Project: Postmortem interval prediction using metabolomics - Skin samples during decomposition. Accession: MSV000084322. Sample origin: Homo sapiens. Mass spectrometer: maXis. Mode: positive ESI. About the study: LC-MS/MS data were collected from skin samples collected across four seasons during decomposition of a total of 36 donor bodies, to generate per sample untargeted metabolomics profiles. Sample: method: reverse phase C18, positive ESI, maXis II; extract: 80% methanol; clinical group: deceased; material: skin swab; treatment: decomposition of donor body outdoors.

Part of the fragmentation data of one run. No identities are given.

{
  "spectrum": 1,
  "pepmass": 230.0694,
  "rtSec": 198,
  "masses": [95.0644, 105.0337, 106.0362, 149.0579, 150.0592, 160.9890, 197.0186, 207.0504, 211.0983, 212.0916, 214.9994, 215.0263, 216.0304, 230.0720],
  "heights": [18, 100, 55, 52, 87, 31, 23, 34, 22, 48, 18, 32, 17, 55]
}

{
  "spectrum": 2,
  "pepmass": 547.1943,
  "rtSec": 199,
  "masses": [233.0767, 260.0346, 336.9707, 337.0119, 337.1029, 338.1074, 343.0929],
  "heights": [21, 3, 3, 5, 100, 30, 3]
}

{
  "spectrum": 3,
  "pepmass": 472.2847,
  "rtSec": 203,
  "masses": [89.0636, 107.0597, 133.0872, 155.0965, 177.0962, 177.1158, 221.1347, 233.0872, 233.1182, 261.1087, 305.1602, 309.1821, 413.0966, 452.2279],
  "heights": [9, 9, 100, 11, 9, 27, 13, 15, 12, 34, 10, 12, 8, 9]
}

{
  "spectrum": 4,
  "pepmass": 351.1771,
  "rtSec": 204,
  "masses": [112.0908, 163.0739, 205.1033, 211.0713, 228.1689, 235.0934, 293.1255, 304.1784, 319.2239, 333.1933, 333.3078, 335.0819, 349.2017, 351.1749],
  "heights": [18, 18, 19, 33, 24, 50, 29, 24, 23, 26, 26, 18, 24, 100]
}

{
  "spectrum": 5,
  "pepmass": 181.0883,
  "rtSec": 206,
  "masses": [90.9534, 105.0345, 106.0371, 111.0764, 115.1270, 121.1017, 123.0456, 133.0292, 139.9592, 141.9562, 163.0589, 165.0940, 181.0899],
  "heights": [8, 100, 7, 11, 4, 14, 43, 13, 11, 8, 17, 9, 25]
}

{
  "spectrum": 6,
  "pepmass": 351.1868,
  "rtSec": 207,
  "masses": [125.0912, 139.0689, 149.0588, 195.0646, 209.1127, 225.0880, 233.0883, 235.0760, 266.0706, 285.2769, 332.2261, 333.2672, 333.2941, 340.1764],
  "heights": [51, 64, 54, 77, 70, 74, 60, 100, 60, 70, 64, 63, 81, 63]
}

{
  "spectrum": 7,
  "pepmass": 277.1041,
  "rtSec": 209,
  "masses": [105.0356, 151.0684, 163.0949, 235.1407, 243.1258, 257.2467, 260.1392, 277.1016],
  "heights": [16, 20, 10, 17, 16, 8, 9, 100]
}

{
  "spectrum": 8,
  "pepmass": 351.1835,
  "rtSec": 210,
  "masses": [105.0311, 151.0859, 155.0659, 201.0441, 233.0642, 254.1625, 259.1751, 275.1358, 283.0166, 290.2054, 305.1446, 329.1095, 347.1883, 349.1261],
  "heights": [45, 24, 60, 44, 41, 27, 59, 100, 55, 46, 26, 44, 43, 72]
}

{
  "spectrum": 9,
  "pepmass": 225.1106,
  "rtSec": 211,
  "masses": [105.0380, 107.0391, 111.0754, 123.1217, 127.1142, 151.1121, 164.1160, 167.1469, 178.0789, 191.1105, 207.0942, 207.1770, 209.1141, 225.1082],
  "heights": [12, 12, 12, 13, 9, 21, 10, 16, 11, 13, 11, 6, 7, 100]
}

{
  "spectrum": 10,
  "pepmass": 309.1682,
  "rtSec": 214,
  "masses": [107.0577, 179.1064, 189.0880, 221.1297, 231.1444, 245.0556, 251.1485, 255.1709, 259.0867, 268.0612, 273.1483, 280.1338, 293.1972, 309.1671],
  "heights": [20, 13, 12, 16, 19, 46, 12, 12, 12, 20, 18, 14, 15, 100]
}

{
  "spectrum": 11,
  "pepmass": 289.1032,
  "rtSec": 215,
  "masses": [157.0862, 206.1181, 217.1291, 230.1275, 231.0318, 231.0710, 239.0972, 255.1703, 269.1382, 269.2066, 272.1393, 273.1819, 286.9002, 289.1060],
  "heights": [10, 10, 11, 12, 10, 26, 14, 11, 11, 10, 8, 17, 16, 100]
}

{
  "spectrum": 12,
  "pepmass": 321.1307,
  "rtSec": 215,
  "masses": [172.0282, 193.0668, 199.1348, 199.1547, 204.0915, 219.0671, 238.0750, 263.2080, 285.1676, 293.0148, 307.1838, 318.6629, 321.1276],
  "heights": [11, 15, 8, 6, 9, 6, 9, 8, 6, 5, 3, 3, 100]
}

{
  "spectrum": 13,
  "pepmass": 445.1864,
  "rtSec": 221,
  "masses": [89.0617, 163.0412, 175.0416, 233.0719, 234.0679, 249.1077, 275.1256, 283.1590, 295.1103, 425.1356, 427.1474, 428.1938, 443.1520, 443.2276],
  "heights": [33, 26, 22, 100, 45, 22, 23, 28, 23, 21, 25, 25, 22, 29]
}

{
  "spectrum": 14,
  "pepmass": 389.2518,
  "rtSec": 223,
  "masses": [135.0699, 167.0359, 173.0608, 183.1414, 189.0914, 191.0542, 215.0611, 233.0799, 248.0764, 282.1008, 285.1663, 315.1216, 337.1180, 369.1545],
  "heights": [66, 67, 50, 52, 64, 78, 69, 100, 58, 78, 71, 47, 82, 48]
}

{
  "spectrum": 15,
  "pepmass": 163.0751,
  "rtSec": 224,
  "masses": [100.9855, 105.0344, 106.0354, 135.0316, 163.0777],
  "heights": [9, 23, 9, 8, 100]
}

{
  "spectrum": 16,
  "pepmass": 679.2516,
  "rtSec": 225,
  "masses": [301.1039, 317.2014, 335.1866, 337.0341, 337.1018, 338.1029, 339.1127, 351.2201, 365.0461, 365.1339, 365.1910, 366.0699, 366.1386, 367.1369],
  "heights": [2, 3, 3, 4, 63, 9, 4, 2, 6, 100, 7, 3, 22, 5]
}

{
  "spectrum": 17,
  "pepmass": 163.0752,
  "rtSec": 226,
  "masses": [76.9022, 104.9858, 105.0335, 106.0376, 163.0730],
  "heights": [2, 9, 79, 9, 100]
}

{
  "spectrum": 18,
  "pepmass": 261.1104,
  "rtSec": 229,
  "masses": [105.0690, 122.0761, 137.1017, 161.1389, 187.0686, 197.1785, 219.9311, 233.0712, 235.0659, 243.1477, 261.1069],
  "heights": [7, 8, 7, 9, 7, 8, 5, 8, 3, 7, 100]
}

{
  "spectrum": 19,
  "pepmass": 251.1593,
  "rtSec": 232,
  "masses": [99.0268, 171.1326, 173.1179, 179.1356, 192.1737, 212.0727, 215.1535, 216.1482, 233.1455, 235.1400, 251.1603],
  "heights": [6, 5, 4, 6, 5, 4, 10, 6, 5, 6, 100]
}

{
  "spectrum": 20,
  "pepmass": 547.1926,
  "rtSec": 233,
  "masses": [233.0789, 245.0612, 249.1435, 249.1674, 266.0957, 273.0784, 296.1645, 309.1446, 309.2148, 336.8207, 337.1019, 338.0324, 338.1142, 545.1829],
  "heights": [18, 4, 3, 3, 3, 3, 3, 3, 3, 3, 100, 3, 18, 3]
}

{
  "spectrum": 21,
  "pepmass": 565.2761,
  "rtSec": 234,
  "masses": [105.0340, 107.0901, 194.1013, 234.1012, 249.1418, 251.1613, 252.0796, 307.1385, 335.1712, 337.0183, 337.0670, 337.1071, 338.1088, 365.1278],
  "heights": [4, 5, 4, 4, 6, 9, 4, 5, 4, 7, 16, 100, 21, 4]
}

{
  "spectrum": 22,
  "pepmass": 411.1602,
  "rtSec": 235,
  "masses": [99.0387, 167.0412, 171.0698, 211.0894, 241.0459, 249.1547, 251.1514, 257.0747, 261.1179, 351.1108, 352.0760, 409.2089, 409.2289, 411.1628],
  "heights": [11, 10, 10, 12, 11, 11, 13, 13, 10, 15, 10, 12, 12, 100]
}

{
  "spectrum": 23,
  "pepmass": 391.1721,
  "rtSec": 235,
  "masses": [157.0856, 158.0952, 175.0754, 176.0825, 209.0607, 209.1508, 215.0189, 217.1255, 232.1352, 243.0856, 355.2222, 373.2218, 389.1611, 389.1949],
  "heights": [16, 18, 33, 17, 23, 20, 25, 19, 27, 20, 28, 100, 25, 20]
}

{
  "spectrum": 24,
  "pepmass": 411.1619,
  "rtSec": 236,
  "masses": [95.0520, 97.0649, 167.1109, 201.1421, 229.0405, 239.1290, 253.2019, 267.1326, 354.1494, 355.1857, 377.2220, 409.1892, 409.2458, 411.1674],
  "heights": [25, 26, 29, 24, 35, 25, 25, 29, 25, 25, 30, 53, 42, 100]
}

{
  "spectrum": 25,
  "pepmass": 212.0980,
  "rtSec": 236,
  "masses": [95.0572, 99.0766, 105.0332, 106.0362, 107.0821, 119.0788, 133.1027, 135.1177, 149.0302, 149.0601, 150.0630, 175.1505, 193.1230, 194.1235],
  "heights": [6, 13, 49, 6, 6, 7, 11, 22, 8, 100, 16, 9, 10, 7]
}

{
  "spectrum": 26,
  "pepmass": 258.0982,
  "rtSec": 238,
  "masses": [89.0278, 100.0470, 105.0383, 111.0781, 139.0592, 162.0018, 163.0788, 164.0675, 178.9972, 199.0789, 215.0147, 216.0225, 223.1751, 245.1102],
  "heights": [13, 14, 21, 12, 13, 14, 100, 23, 12, 13, 26, 10, 9, 17]
}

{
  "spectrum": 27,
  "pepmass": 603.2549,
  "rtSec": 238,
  "masses": [109.0799, 160.9860, 161.0948, 261.1100, 364.9838, 365.0326, 365.1322, 366.0884, 366.1353, 367.1091, 427.0216, 487.1245, 511.0500, 569.2911],
  "heights": [2, 3, 3, 19, 3, 5, 100, 7, 26, 4, 3, 3, 3, 3]
}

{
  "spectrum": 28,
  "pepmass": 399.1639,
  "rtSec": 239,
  "masses": [89.0602, 99.0434, 145.0305, 149.0597, 149.1366, 150.0435, 189.0769, 194.0991, 233.0538, 233.0784, 233.1012, 245.1407, 311.1143, 381.2528],
  "heights": [13, 24, 12, 100, 15, 15, 20, 14, 11, 13, 36, 14, 11, 12]
}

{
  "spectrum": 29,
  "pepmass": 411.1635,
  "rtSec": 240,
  "masses": [97.0346, 98.9774, 143.1109, 155.0892, 163.0763, 165.0865, 187.1042, 249.1431, 252.0547, 269.0807, 340.1725, 351.1230, 409.1490, 409.2260],
  "heights": [100, 75, 70, 68, 68, 90, 91, 69, 83, 73, 84, 81, 79, 75]
}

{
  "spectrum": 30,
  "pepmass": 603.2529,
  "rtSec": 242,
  "masses": [261.1126, 365.1359, 366.1343, 367.1399],
  "heights": [21, 100, 23, 3]
}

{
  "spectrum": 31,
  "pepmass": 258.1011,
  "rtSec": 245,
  "masses": [91.0383, 105.0344, 108.0911, 160.9948, 163.0764, 163.1153, 164.0790, 173.1487, 197.0137, 225.1517, 233.0314, 239.1269, 240.1196, 258.1013],
  "heights": [17, 61, 20, 26, 59, 16, 100, 19, 53, 19, 16, 38, 32, 38]
}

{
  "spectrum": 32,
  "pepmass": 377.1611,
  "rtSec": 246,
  "masses": [105.0352, 149.0616, 160.9899, 178.9998, 196.9912, 197.0142, 197.0817, 215.0218, 258.0989, 277.0704, 289.1267, 295.0820, 313.1042, 314.0995],
  "heights": [19, 8, 27, 13, 8, 13, 6, 17, 100, 12, 5, 40, 17, 8]
}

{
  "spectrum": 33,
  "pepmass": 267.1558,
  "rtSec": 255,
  "masses": [149.0551, 151.0341, 167.0972, 173.0970, 189.1350, 195.8154, 209.1345, 209.1913, 215.0172, 235.0575, 240.9931, 248.1188, 265.2114, 267.1557],
  "heights": [14, 16, 5, 5, 11, 4, 9, 7, 11, 12, 8, 9, 10, 100]
}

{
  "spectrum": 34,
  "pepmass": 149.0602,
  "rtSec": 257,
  "masses": [105.0315, 149.0588],
  "heights": [25, 100]
}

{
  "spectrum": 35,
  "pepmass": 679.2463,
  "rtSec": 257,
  "masses": [227.1602, 233.1144, 263.0836, 301.1029, 335.1867, 337.1048, 338.1040, 365.1351, 366.1418, 367.1433, 387.2055, 471.1949, 485.1015, 619.2661],
  "heights": [3, 3, 2, 5, 2, 48, 8, 100, 16, 2, 2, 5, 3, 2]
}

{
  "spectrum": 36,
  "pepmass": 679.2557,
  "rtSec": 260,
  "masses": [124.9510, 177.1158, 337.1057, 338.1060, 363.1662, 364.9857, 365.0373, 365.1360, 366.0359, 366.1346, 367.1329, 399.2478, 471.1855, 471.2284],
  "heights": [3, 3, 51, 9, 4, 3, 3, 100, 3, 29, 6, 3, 8, 3]
}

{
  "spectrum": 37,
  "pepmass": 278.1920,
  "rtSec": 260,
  "masses": [93.0735, 107.0825, 109.0652, 157.0859, 171.0452, 177.1090, 181.0158, 218.1604, 233.0406, 233.1297, 249.1979, 259.2056, 261.1059, 278.1939],
  "heights": [33, 21, 30, 21, 37, 23, 30, 29, 19, 44, 21, 24, 30, 100]
}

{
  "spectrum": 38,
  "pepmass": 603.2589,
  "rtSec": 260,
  "masses": [117.0907, 169.1042, 183.0988, 227.1647, 233.0381, 261.1089, 271.1959, 337.0050, 337.1086, 363.1374, 365.0358, 365.0730, 365.1335, 366.1285],
  "heights": [5, 9, 6, 6, 8, 26, 12, 7, 10, 7, 8, 11, 100, 25]
}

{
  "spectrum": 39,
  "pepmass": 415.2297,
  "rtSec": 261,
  "masses": [141.0866, 143.0941, 167.0269, 175.0589, 175.1078, 189.1078, 199.0737, 203.1355, 235.0856, 260.1435, 261.0775, 276.1615, 295.1514, 381.2167],
  "heights": [41, 39, 39, 47, 100, 39, 36, 48, 38, 41, 72, 39, 65, 50]
}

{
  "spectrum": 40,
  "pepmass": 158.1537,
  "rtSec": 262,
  "masses": [102.0971, 131.9479, 141.0823, 158.1520],
  "heights": [7, 6, 7, 100]
}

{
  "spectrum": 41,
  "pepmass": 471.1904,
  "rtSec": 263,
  "masses": [108.0793, 146.0955, 167.1081, 192.0817, 193.1548, 215.1864, 219.1086, 233.0819, 235.0786, 239.1658, 261.1051, 274.1057, 295.1826, 469.2663],
  "heights": [10, 9, 8, 8, 10, 10, 9, 26, 9, 10, 100, 11, 9, 8]
}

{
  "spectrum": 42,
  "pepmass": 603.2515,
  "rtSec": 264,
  "masses": [123.0639, 155.0766, 177.1143, 259.0930, 261.0910, 261.1162, 262.1111, 337.1090, 365.0537, 365.1396, 366.1302, 385.1938, 397.2070, 409.0743],
  "heights": [5, 5, 6, 5, 13, 8, 10, 14, 11, 100, 30, 5, 6, 7]
}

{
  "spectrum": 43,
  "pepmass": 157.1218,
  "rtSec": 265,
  "masses": [106.9943, 111.0509, 121.0970, 139.1138],
  "heights": [89, 77, 65, 100]
}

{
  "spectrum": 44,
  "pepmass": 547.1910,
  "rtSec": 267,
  "masses": [127.0413, 127.1165, 190.1486, 212.1322, 227.1209, 233.0294, 233.0794, 234.0747, 262.1093, 337.1039, 338.1060, 339.1005, 527.2346, 545.2766],
  "heights": [3, 3, 3, 3, 3, 4, 12, 4, 4, 100, 18, 4, 3, 3]
}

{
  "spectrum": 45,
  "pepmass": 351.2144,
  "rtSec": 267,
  "masses": [105.0365, 119.0518, 133.0778, 135.1151, 163.0728, 165.0924, 175.1051, 193.1198, 219.0651, 247.1354, 251.1524, 296.2202, 333.1481, 349.1932],
  "heights": [42, 40, 38, 35, 43, 35, 38, 47, 46, 37, 49, 36, 34, 100]
}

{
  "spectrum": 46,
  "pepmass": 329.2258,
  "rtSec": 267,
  "masses": [91.0496, 121.0987, 155.1005, 157.1219, 173.1237, 189.1167, 195.1292, 211.1319, 212.1392, 247.0892, 293.1581, 293.2105, 294.2135, 311.2214],
  "heights": [14, 16, 32, 83, 23, 15, 22, 78, 21, 14, 15, 74, 21, 100]
}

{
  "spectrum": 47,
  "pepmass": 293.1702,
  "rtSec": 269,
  "masses": [100.0193, 107.0448, 121.0778, 129.0880, 149.0833, 151.0863, 155.0765, 177.0856, 178.9955, 197.0976, 221.1374, 275.1265, 275.1705, 293.1733],
  "heights": [26, 29, 21, 20, 20, 21, 23, 22, 22, 29, 22, 21, 22, 100]
}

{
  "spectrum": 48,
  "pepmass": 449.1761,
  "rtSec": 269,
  "masses": [111.0818, 125.0965, 163.0744, 214.9935, 236.1318, 247.1296, 261.0945, 313.1076, 319.1362, 320.8735, 405.2751, 429.3040, 447.2499, 449.1745],
  "heights": [15, 14, 14, 16, 11, 11, 12, 16, 11, 14, 15, 13, 12, 100]
}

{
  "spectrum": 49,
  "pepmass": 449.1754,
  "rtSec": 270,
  "masses": [92.0614, 122.1021, 141.1264, 203.9960, 227.1253, 241.1411, 249.0815, 259.1476, 333.0811, 351.0855, 403.1791, 413.3143, 429.2486, 447.1321],
  "heights": [55, 55, 100, 54, 76, 86, 84, 75, 66, 74, 55, 59, 97, 68]
}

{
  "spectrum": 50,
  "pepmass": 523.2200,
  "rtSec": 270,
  "masses": [155.0643, 160.9584, 179.0059, 189.1248, 331.0537, 337.1759, 345.2053, 403.1624, 404.2477, 433.1055, 463.1936, 464.1939, 521.2841, 521.3372],
  "heights": [42, 39, 39, 48, 37, 40, 43, 48, 38, 43, 100, 39, 48, 100]
}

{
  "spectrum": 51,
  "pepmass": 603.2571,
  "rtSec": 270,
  "masses": [247.0862, 261.0839, 261.1102, 263.1651, 291.1598, 337.0992, 351.2224, 365.0844, 365.1314, 366.0419, 366.0782, 366.1342, 385.1948, 535.2219],
  "heights": [8, 11, 28, 7, 11, 46, 8, 16, 100, 7, 11, 22, 10, 8]
}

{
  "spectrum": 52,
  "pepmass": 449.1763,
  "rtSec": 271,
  "masses": [107.0917, 149.0567, 160.0769, 163.0746, 173.1168, 183.1024, 233.0652, 239.1207, 241.1381, 259.1501, 333.0866, 334.0985, 347.1273, 449.1803],
  "heights": [4, 3, 4, 3, 4, 3, 4, 3, 9, 6, 14, 5, 4, 100]
}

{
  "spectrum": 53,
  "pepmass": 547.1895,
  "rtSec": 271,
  "masses": [162.0543, 193.0159, 230.9113, 233.0720, 234.0818, 261.0964, 293.1073, 333.1725, 337.1047, 338.0290, 338.0948, 422.2300, 545.2873, 545.3312],
  "heights": [3, 4, 3, 12, 5, 6, 4, 3, 100, 4, 23, 3, 4, 3]
}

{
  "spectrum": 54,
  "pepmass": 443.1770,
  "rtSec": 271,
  "masses": [149.0583, 164.0615, 175.1086, 176.1494, 201.1285, 217.0556, 217.1411, 233.0756, 234.0877, 279.0894, 310.1166, 351.1189, 423.2406, 440.1464],
  "heights": [32, 19, 13, 18, 16, 16, 15, 100, 28, 16, 14, 15, 14, 22]
}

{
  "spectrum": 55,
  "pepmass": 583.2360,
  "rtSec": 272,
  "masses": [149.0854, 177.0500, 225.0830, 259.0748, 267.1555, 336.1833, 337.0938, 403.1689, 463.1719, 463.2011, 523.2283, 525.2247, 581.3639, 583.2368],
  "heights": [10, 9, 8, 9, 24, 8, 20, 10, 23, 19, 20, 10, 9, 100]
}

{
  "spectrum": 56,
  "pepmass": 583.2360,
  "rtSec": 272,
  "masses": [120.0758, 123.0703, 124.1088, 219.1304, 261.1128, 267.1379, 267.1586, 279.1667, 283.1293, 361.1669, 467.0087, 523.2139, 581.3087, 583.2346],
  "heights": [9, 7, 11, 9, 10, 9, 16, 9, 9, 7, 8, 17, 10, 100]
}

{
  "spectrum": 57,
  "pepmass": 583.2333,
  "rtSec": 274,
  "masses": [139.0625, 201.1264, 211.0635, 278.1874, 337.1020, 343.1463, 463.1913, 464.1925, 523.1942, 524.2169, 527.0925, 581.2872, 581.3447, 583.2341],
  "heights": [9, 14, 10, 10, 13, 10, 25, 13, 22, 13, 10, 14, 10, 100]
}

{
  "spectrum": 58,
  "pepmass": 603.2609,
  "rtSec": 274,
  "masses": [177.1221, 181.0574, 209.1153, 259.0952, 261.1031, 265.1372, 337.0953, 365.1341, 366.1284, 367.0927, 367.1241, 408.0690, 542.2053, 600.5334],
  "heights": [6, 6, 6, 7, 28, 6, 11, 100, 25, 8, 8, 7, 6, 7]
}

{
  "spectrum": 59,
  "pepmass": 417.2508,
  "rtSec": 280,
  "masses": [97.1060, 123.0191, 157.1002, 207.1348, 227.0995, 227.1285, 229.1365, 241.0325, 245.1307, 356.0345, 399.1847, 399.2368, 400.1676, 400.2378],
  "heights": [22, 21, 23, 21, 36, 100, 29, 22, 43, 21, 31, 93, 22, 36]
}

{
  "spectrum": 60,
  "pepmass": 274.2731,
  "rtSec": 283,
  "masses": [105.0571, 149.0453, 239.0913, 259.1180],
  "heights": [66, 100, 82, 80]
}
